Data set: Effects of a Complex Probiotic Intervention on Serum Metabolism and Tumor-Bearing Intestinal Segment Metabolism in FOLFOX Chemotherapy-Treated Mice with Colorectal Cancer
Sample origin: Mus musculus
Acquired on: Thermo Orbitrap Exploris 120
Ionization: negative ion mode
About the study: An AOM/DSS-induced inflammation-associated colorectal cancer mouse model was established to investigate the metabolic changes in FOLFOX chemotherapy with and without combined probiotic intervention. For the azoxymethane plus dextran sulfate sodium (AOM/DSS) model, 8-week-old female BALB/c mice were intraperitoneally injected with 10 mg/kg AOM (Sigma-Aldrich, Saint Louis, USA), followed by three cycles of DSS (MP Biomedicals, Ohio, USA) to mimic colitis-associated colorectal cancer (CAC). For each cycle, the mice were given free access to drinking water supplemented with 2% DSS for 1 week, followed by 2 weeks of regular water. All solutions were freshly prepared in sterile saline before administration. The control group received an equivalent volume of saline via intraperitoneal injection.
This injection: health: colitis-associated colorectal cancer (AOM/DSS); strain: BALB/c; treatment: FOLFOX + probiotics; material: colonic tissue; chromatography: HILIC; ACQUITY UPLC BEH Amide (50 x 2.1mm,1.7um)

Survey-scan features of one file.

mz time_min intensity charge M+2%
367.104 3.66 1.3e6 - -
99.008 3.66 6.1e5 - -
359.118 3.66 6.0e5 - -
217.029 3.66 4.6e5 - -
366.107 3.66 3.6e5 - -
283.028 3.66 3.3e5 - -
76.039 3.66 2.9e5 - -
120.029 3.66 1.6e5 - -
321.079 3.66 1.5e5 - -
267.071 3.67 1.1e6 1 -
298.113 3.67 7.6e5 1 -
195.050 3.67 7.1e5 - -
240.036 3.67 5.9e5 - -
562.124 3.67 3.5e5 - -
225.061 3.67 3.2e5 - -
399.003 3.67 3.2e5 - -
132.049 3.67 2.9e5 - -
200.032 3.67 2.7e5 - -
566.169 3.67 2.2e5 - -
504.082 3.67 2.0e5 - -
502.103 3.67 1.9e5 - -
173.092 3.67 1.8e5 - -
159.029 3.67 1.5e5 - -
655.220 3.68 1.5e6 - -
480.121 3.68 1.2e6 1 -
402.163 3.68 7.4e5 - -
414.092 3.68 4.9e5 - -
400.097 3.68 3.9e5 - -
388.147 3.68 3.7e5 - -
338.097 3.68 3.5e5 - -
361.136 3.68 3.5e5 - -
197.021 3.68 2.7e5 - -
317.001 3.68 2.6e5 - -
484.166 3.68 2.4e5 - -
496.095 3.68 2.2e5 - -
152.995 3.68 1.7e5 - -
470.150 3.68 1.5e5 - -
319.090 3.70 1.4e6 - -
171.006 3.70 1.1e6 - -
253.049 3.70 1.1e6 - -
428.107 3.70 9.8e5 - -
657.199 3.70 5.7e5 - -
187.108 3.70 4.9e5 - -
318.095 3.70 4.2e5 - -
245.088 3.70 4.0e5 - -
420.100 3.70 3.6e5 - -
431.189 3.70 3.2e5 - -
576.192 3.70 2.8e5 - -
510.151 3.70 2.6e5 - -
279.024 3.70 2.5e5 - -
275.031 3.70 2.4e5 - -
274.990 3.70 2.4e5 - -
513.195 3.70 2.4e5 - -
532.133 3.70 1.7e5 - -
192.988 3.70 1.7e5 - -
354.071 3.70 1.6e5 - -
401.092 3.70 1.6e5 - -
436.074 3.70 1.6e5 - -
458.126 3.70 1.5e5 - -
302.100 3.71 6.6e5 - -
114.019 3.71 3.8e5 - -
180.054 3.71 3.5e5 - -
345.094 3.71 3.4e5 - -
431.142 3.71 3.3e5 - -
131.082 3.71 3.1e5 - -
210.053 3.71 2.2e5 - -
228.063 3.71 2.2e5 - -
421.204 3.71 1.5e5 - -
130.050 3.72 4.9e5 - -
259.018 3.72 3.3e5 - -
85.029 3.72 3.1e5 - -
217.046 3.73 1.5e6 - -
324.092 3.73 1.4e6 1 -
471.149 3.73 1.0e6 - -
572.181 3.73 8.1e5 - -
409.161 3.73 6.5e5 - -
275.087 3.73 6.4e5 - -
640.184 3.73 5.6e5 - -
296.062 3.73 4.3e5 - -
296.050 3.73 3.7e5 - -
156.030 3.73 3.7e5 - -
239.033 3.73 3.6e5 - -
578.195 3.73 3.5e5 - -
311.073 3.73 3.3e5 - -
763.200 3.73 2.2e5 - -
122.024 3.73 2.2e5 - -
389.130 3.73 2.1e5 - -
130.998 3.73 1.6e5 - -
405.064 3.74 1.7e6 1 -
230.066 3.74 1.5e6 1 -
389.096 3.74 1.5e6 - -
134.049 3.74 1.4e6 - -
552.117 3.74 1.4e6 - -
574.099 3.74 1.2e6 1 -
107.066 3.74 1.2e6 - -
429.103 3.74 1.2e6 - -
399.056 3.74 1.0e6 1 -
620.119 3.74 1.0e6 - -
293.098 3.74 8.9e5 - -
562.090 3.74 8.5e5 - -
361.100 3.74 7.6e5 - -
558.131 3.74 7.5e5 - -
147.042 3.74 7.1e5 - -
484.115 3.74 6.1e5 - -
568.091 3.74 5.9e5 - -
580.113 3.74 5.5e5 - -
166.014 3.74 5.5e5 - -
380.058 3.74 5.3e5 - -
135.980 3.74 5.2e5 - -
590.072 3.74 5.0e5 1 -
299.112 3.74 4.9e5 - -
596.084 3.74 4.5e5 1 -
411.078 3.74 4.4e5 - -
305.044 3.74 3.4e5 - -
421.038 3.74 3.4e5 - -
270.047 3.74 3.1e5 - -
743.134 3.74 2.8e5 - -
181.985 3.74 2.7e5 - -
209.029 3.74 2.5e5 - -
78.959 3.74 2.4e5 - -
273.071 3.74 2.1e5 - -
468.060 3.74 1.9e5 - -
336.049 3.74 1.8e5 - -
404.087 3.74 1.8e5 - -
165.005 3.74 1.6e5 - -
244.022 3.74 1.5e5 - -
353.036 3.75 1.6e6 1 8
191.019 3.75 1.2e6 - -
506.097 3.75 1.1e6 1 5
327.107 3.75 1.1e6 - -
304.060 3.75 9.0e5 1 -
243.061 3.75 8.5e5 - -
488.160 3.75 8.1e5 1 -
512.111 3.75 7.7e5 - -
288.119 3.75 6.7e5 - -
522.071 3.75 6.1e5 1 -
250.057 3.75 5.6e5 - -
245.970 3.75 5.3e5 - -
320.090 3.75 3.9e5 - -
299.025 3.75 3.8e5 - -
500.089 3.75 3.6e5 - -
264.071 3.75 3.4e5 - -
349.089 3.75 3.4e5 - -
556.163 3.75 2.8e5 - -
151.062 3.75 2.7e5 - -
765.117 3.75 2.7e5 - -
183.970 3.75 2.5e5 - -
494.174 3.75 2.4e5 - -
703.128 3.75 2.3e5 - -
675.131 3.75 2.2e5 - -
759.106 3.75 2.0e5 - -
681.144 3.75 1.8e5 - -
691.104 3.75 1.8e5 - -
781.090 3.75 1.5e5 - -
359.043 3.76 1.4e6 1 -
160.025 3.76 1.0e6 - -
528.080 3.76 9.6e5 1 -
228.048 3.76 8.8e5 - -
365.057 3.76 7.1e5 - -
375.017 3.76 6.4e5 - -
534.093 3.76 5.4e5 - -
136.964 3.76 4.9e5 - -
237.036 3.76 4.8e5 - -
544.053 3.76 4.2e5 - -
357.005 3.76 3.9e5 - -
697.115 3.76 3.6e5 - -
550.065 3.76 3.5e5 - -
197.067 3.76 3.5e5 - -
381.031 3.76 2.9e5 - -
422.040 3.76 2.4e5 - -
713.087 3.76 2.2e5 - -
433.168 3.76 2.2e5 - -
234.062 3.76 2.1e5 - -
518.125 3.76 2.1e5 - -
784.147 3.76 2.0e5 - -
719.098 3.76 2.0e5 - -
82.954 3.76 1.8e5 - -
438.013 3.76 1.7e5 - -
444.022 3.76 1.5e5 - -
228.036 3.76 1.4e5 - -
250.030 3.77 1.1e6 - -
266.004 3.77 5.1e5 - -
253.004 3.77 4.1e5 - -
256.044 3.77 3.0e5 - -
404.103 3.77 2.9e5 - -
259.056 3.77 2.7e5 - -
332.032 3.77 2.1e5 - -
184.001 3.77 1.8e5 - -
331.263 3.77 1.7e5 - -
272.017 3.77 1.5e5 - -
323.046 3.78 1.5e6 - -
307.078 3.78 1.2e6 - -
247.093 3.78 7.3e5 1 -
345.027 3.78 6.3e5 - -
317.038 3.78 6.2e5 - -
369.067 3.78 5.7e5 - -
339.020 3.78 5.3e5 - -
329.060 3.78 3.7e5 - -
361.002 3.78 3.6e5 - -
229.011 3.78 3.2e5 - -
514.065 3.78 2.5e5 - -
351.042 3.78 1.8e5 - -
633.085 3.78 1.7e5 - -
530.037 3.78 1.6e5 - -
303.022 3.79 8.6e5 1 -
442.068 3.79 7.9e5 - -
321.062 3.79 7.6e5 1 -
456.083 3.79 6.0e5 - -
478.066 3.79 4.8e5 - -
458.042 3.79 3.0e5 - -
372.026 3.79 2.7e5 - -
245.077 3.79 2.5e5 - -
246.042 3.79 2.4e5 - -
474.145 3.79 2.3e5 - -
302.109 3.79 2.1e5 - -
472.058 3.79 2.0e5 - -
265.067 3.79 2.0e5 - -
480.025 3.79 2.0e5 - -
619.069 3.79 1.8e5 - -
320.066 3.79 1.7e5 - -
408.024 3.79 1.5e5 - -
302.048 3.79 1.5e5 - -
314.964 3.81 1.4e6 1 6
275.021 3.81 1.2e6 1 -
235.991 3.81 1.2e6 - -
309.030 3.81 1.2e6 1 -
203.030 3.81 8.6e5 - -
288.033 3.81 8.3e5 1 -
331.012 3.81 6.6e5 - -
273.036 3.81 6.6e5 - -
71.014 3.81 6.6e5 - -
214.033 3.81 5.8e5 - -
327.000 3.81 5.3e5 1 -
308.991 3.81 4.8e5 - -
325.005 3.81 3.7e5 - -
313.968 3.81 3.2e5 - -
346.986 3.81 3.0e5 - -
464.051 3.81 2.9e5 - -
274.024 3.81 2.7e5 - -
522.031 3.81 2.4e5 - -
237.987 3.81 2.0e5 - -
72.993 3.81 2.0e5 - -
523.988 3.81 1.9e5 - -
486.033 3.81 1.5e5 - -
356.991 3.82 1.7e6 - -
374.977 3.82 7.0e5 - -
508.014 3.82 6.5e5 - -
529.997 3.82 4.9e5 - -
376.974 3.82 4.2e5 - -
510.012 3.82 4.2e5 - -
537.118 3.82 4.1e5 - -
279.034 3.82 3.6e5 - -
196.985 3.82 3.2e5 - -
531.994 3.82 3.0e5 - -
512.011 3.82 2.8e5 - -
378.973 3.82 2.7e5 - -
403.193 3.82 2.2e5 - -
565.090 3.82 1.5e5 - -
233.077 3.83 7.6e5 - -
464.102 3.83 2.4e5 - -
247.970 3.83 1.8e5 - -
217.007 3.84 1.6e6 - -
236.014 3.84 1.3e6 1 -
251.988 3.84 6.9e5 1 -
154.012 3.84 5.5e5 - -
133.021 3.84 5.0e5 - -
318.017 3.84 4.5e5 - -
238.989 3.84 2.7e5 - -
333.991 3.84 2.6e5 - -
214.020 3.84 2.1e5 - -
217.991 3.85 5.5e5 - -
160.061 3.85 3.1e5 - -
256.129 3.85 2.9e5 - -
305.022 3.85 1.6e5 - -
217.082 3.86 1.1e6 1 -
359.167 3.86 3.5e5 - -
300.084 3.86 2.7e5 - -
226.048 3.86 2.5e5 - -
328.057 3.86 1.9e5 - -
264.108 3.87 3.3e5 - -
386.032 3.87 3.1e5 - -
501.074 3.87 2.0e5 - -
244.007 3.87 1.8e5 - -
359.131 3.87 1.5e5 - -
428.058 3.88 4.1e5 1 -
233.077 3.90 1.2e6 1 -
198.017 3.90 4.0e5 - -
236.004 3.90 2.9e5 - -
223.019 3.90 2.2e5 - -
240.870 3.90 1.6e5 - -
262.954 3.90 1.5e5 - -
146.965 3.91 1.7e6 - -
296.037 3.91 7.2e5 1 12
243.098 3.91 5.4e5 - -
308.055 3.91 3.2e5 - -
247.093 3.91 1.5e5 - -
274.104 3.92 1.1e6 1 -
226.996 3.92 1.1e6 1 -
258.038 3.92 5.3e5 - -
258.156 3.92 3.1e5 - -
283.104 3.92 2.9e5 - -
321.129 3.92 2.5e5 - -
272.088 3.92 1.9e5 - -
396.113 3.92 1.5e5 - -
306.075 3.93 9.1e5 - -
260.088 3.93 8.9e5 1 -
202.035 3.93 5.2e5 - -
405.030 3.93 4.6e5 1 -
427.013 3.93 2.1e5 - -
563.181 3.93 2.0e5 - -
211.001 3.93 2.0e5 - -
345.010 3.93 1.9e5 - -
442.988 3.93 1.4e5 - -
254.015 3.94 1.5e6 1 10
307.114 3.94 1.0e6 1 -
201.025 3.94 9.5e5 1 14
353.076 3.94 7.6e5 1 -
235.953 3.94 5.8e5 - -
343.068 3.94 3.3e5 1 -
143.991 3.94 2.8e5 - -
560.139 3.94 2.4e5 - -
320.055 3.94 2.2e5 - -
278.000 3.94 1.8e5 - -
370.109 3.94 1.7e5 - -
172.957 3.94 1.6e5 - -
247.989 3.94 1.5e5 - -
375.058 3.94 1.5e5 - -
257.006 3.95 1.1e6 1 -
210.972 3.95 6.8e5 - -
217.002 3.95 6.6e5 - -
225.049 3.95 3.7e5 - -
185.056 3.95 3.4e5 - -
229.082 3.95 2.8e5 - -
96.969 3.95 2.6e5 - -
331.125 3.95 1.7e5 - -
203.067 3.97 1.6e6 - -
288.949 3.97 1.1e6 - -
194.905 3.97 6.1e5 - -
304.114 3.97 3.8e5 - -
270.938 3.97 3.5e5 - -
287.952 3.97 2.5e5 - -
171.006 3.97 1.9e5 - -
420.994 3.98 7.6e5 - -
130.014 3.98 2.3e5 - -
174.004 3.98 1.8e5 - -
419.053 3.98 1.6e5 - -
176.933 3.99 4.8e5 - -
275.021 3.99 3.3e5 - -
217.908 3.99 1.4e5 - -
236.883 4.00 1.5e6 - -
254.893 4.00 8.4e5 - -
156.926 4.00 6.1e5 - -
198.918 4.00 4.6e5 - -
175.936 4.00 3.8e5 - -
198.927 4.00 3.7e5 - -
505.854 4.00 3.5e5 - -
294.889 4.00 3.4e5 - -
735.841 4.00 2.6e5 - -
179.882 4.00 2.6e5 - -
850.835 4.00 2.5e5 - -
178.912 4.00 2.5e5 - -
276.875 4.00 2.4e5 - -
1116.221 4.00 2.1e5 - -
196.910 4.00 1.7e5 - -
197.921 4.00 1.6e5 - -
259.838 4.01 8.8e5 - -
314.863 4.01 8.6e5 1 22
330.840 4.01 5.7e5 - -
412.843 4.01 4.5e5 - -
661.088 4.01 3.8e5 - -
563.121 4.01 3.5e5 - -
234.879 4.01 2.4e5 - -
220.938 4.01 1.9e5 - -
218.913 4.01 1.6e5 - -
352.831 4.03 1.4e6 - -
704.039 4.03 9.1e5 - -
218.904 4.03 8.6e5 - -
196.885 4.03 5.1e5 - -
434.811 4.03 2.1e5 - -
452.796 4.03 1.9e5 - -
252.914 4.04 1.2e6 1 10
88.040 4.04 1.0e6 1 -
472.780 4.04 8.3e5 - -
158.993 4.04 5.0e5 - -
274.103 4.04 3.8e5 - -
238.890 4.04 3.3e5 - -
592.729 4.04 2.5e5 - -
118.941 4.04 2.1e5 - -
251.958 4.05 8.9e5 - -
354.973 4.05 6.0e5 - -
324.962 4.05 5.6e5 - -
208.952 4.05 4.7e5 - -
288.986 4.05 4.5e5 - -
200.944 4.05 4.2e5 - -
372.070 4.05 2.8e5 - -
288.887 4.05 2.4e5 - -
178.962 4.05 2.4e5 - -
181.937 4.05 2.3e5 - -
350.882 4.05 2.1e5 - -
218.944 4.05 1.6e5 - -
